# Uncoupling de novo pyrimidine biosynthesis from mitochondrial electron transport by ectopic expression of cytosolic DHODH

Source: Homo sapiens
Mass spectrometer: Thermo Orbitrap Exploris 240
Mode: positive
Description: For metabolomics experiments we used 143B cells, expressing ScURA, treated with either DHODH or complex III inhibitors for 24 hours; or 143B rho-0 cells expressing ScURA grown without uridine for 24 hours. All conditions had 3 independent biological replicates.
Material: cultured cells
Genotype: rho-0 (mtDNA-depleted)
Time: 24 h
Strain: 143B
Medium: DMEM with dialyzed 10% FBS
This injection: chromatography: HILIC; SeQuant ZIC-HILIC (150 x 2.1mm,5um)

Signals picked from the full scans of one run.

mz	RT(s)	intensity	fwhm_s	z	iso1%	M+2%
308.079	461	6.7e5	5	-	-	-
286.151	461	1.6e5	8	-	-	-
671.095	461	1.5e5	14	-	-	-
524.058	461	7.1e4	4	-	-	-
308.109	462	2.3e5	12	-	-	-
311.084	462	1.2e5	8	-	-	-
308.067	462	1.0e5	4	-	-	-
217.107	462	9.9e4	16	-	-	-
383.218	462	8.6e4	13	-	-	-
366.006	463	1.6e5	9	-	-	-
220.082	463	1.5e5	10	-	-	-
308.113	463	1.4e5	4	-	-	-
240.144	463	1.4e5	6	-	-	-
350.290	463	1.2e5	17	-	-	-
212.088	463	1.2e5	13	-	-	-
191.111	463	9.9e4	17	-	-	-
179.048	464	1.1e6	6	-	-	-
144.982	464	7.0e5	10	-	-	-
364.011	464	4.2e5	9	-	-	-
289.049	464	3.6e5	12	-	-	-
146.980	464	3.6e5	7	-	-	-
162.022	464	2.3e5	12	-	-	-
291.065	464	1.8e5	9	-	-	-
245.059	464	1.3e5	10	-	-	-
148.097	464	1.3e5	36	-	-	-
213.094	464	1.2e5	6	-	-	-
112.087	464	1.1e5	13	-	-	-
361.172	464	8.1e4	6	-	-	-
139.018	464	7.3e4	8	-	-	-
171.138	464	6.7e4	5	-	-	-
77.274	464	6.6e4	5	-	-	-
279.093	464	5.9e4	6	-	-	-
106.086	464	5.2e4	8	-	-	-
233.059	465	5.7e5	9	1	12	-
77.023	465	5.3e5	11	-	-	-
68.353	465	3.0e5	10	-	-	-
177.033	465	2.5e5	12	-	-	-
77.022	465	1.3e5	11	-	-	-
369.005	465	1.2e5	10	-	-	-
630.186	465	1.1e5	10	-	-	-
322.070	465	8.8e4	10	-	-	-
732.554	465	8.1e4	10	-	-	-
181.044	465	7.1e4	7	-	-	-
323.078	465	6.9e4	6	-	-	-
680.481	465	6.6e4	8	-	-	-
68.464	465	6.4e4	6	-	-	-
346.039	465	5.3e4	6	-	-	-
306.076	466	5.7e5	12	1	13	43
76.021	466	4.9e5	12	-	-	-
323.145	466	9.2e4	7	-	-	-
245.169	466	7.2e4	7	-	-	-
613.159	467	1.7e5	7	-	-	-
501.169	467	1.4e5	9	-	-	-
323.102	467	1.4e5	12	-	-	-
290.081	467	1.2e5	13	-	-	-
673.091	467	1.2e5	12	-	-	-
72.044	467	1.1e5	7	-	-	-
768.123	467	1.0e5	8	-	-	-
365.207	467	7.4e4	7	-	-	-
343.124	467	7.1e4	8	-	-	-
136.589	467	4.9e4	7	-	-	-
798.241	468	2.0e5	8	-	-	-
336.274	468	1.6e5	15	-	-	-
225.196	468	1.6e5	19	-	-	-
386.068	468	1.6e5	15	-	-	-
298.097	468	1.1e5	20	-	-	-
276.156	468	1.0e5	5	-	-	-
70.795	468	7.1e4	9	-	-	-
172.060	469	9.0e5	9	-	-	-
186.078	469	7.6e5	4	-	-	-
148.055	469	3.0e5	6	-	-	-
315.158	469	2.8e5	7	-	-	-
360.150	469	2.5e5	12	-	-	-
659.139	469	2.3e5	11	-	-	-
233.077	469	1.9e5	8	-	-	-
286.238	469	8.8e4	7	-	-	-
412.139	469	7.3e4	6	-	-	-
209.138	469	6.5e4	5	-	-	-
399.144	469	6.4e4	10	-	-	-
693.077	469	6.3e4	7	-	-	-
183.101	469	5.8e4	5	-	-	-
301.143	469	5.5e4	4	-	-	-
346.047	470	6.0e5	9	1	13	-
148.056	470	3.7e5	9	-	-	-
272.172	470	3.6e5	12	1	21	-
869.455	470	2.4e5	7	-	-	-
69.033	470	1.8e5	7	-	-	-
134.045	470	1.0e5	7	-	-	-
820.223	470	8.3e4	9	-	-	-
513.059	470	8.1e4	5	-	-	-
244.166	470	5.4e5	17	-	-	-
212.053	470	2.4e5	8	-	-	-
365.105	470	2.1e5	7	-	-	-
329.193	470	1.4e5	12	-	-	-
313.175	470	7.9e4	17	-	-	-
513.127	470	7.5e4	7	-	-	-
359.193	470	6.1e4	8	-	-	-
361.183	471	9.3e5	10	1	16	-
101.060	471	2.8e5	10	-	-	-
511.064	471	1.6e5	9	-	-	-
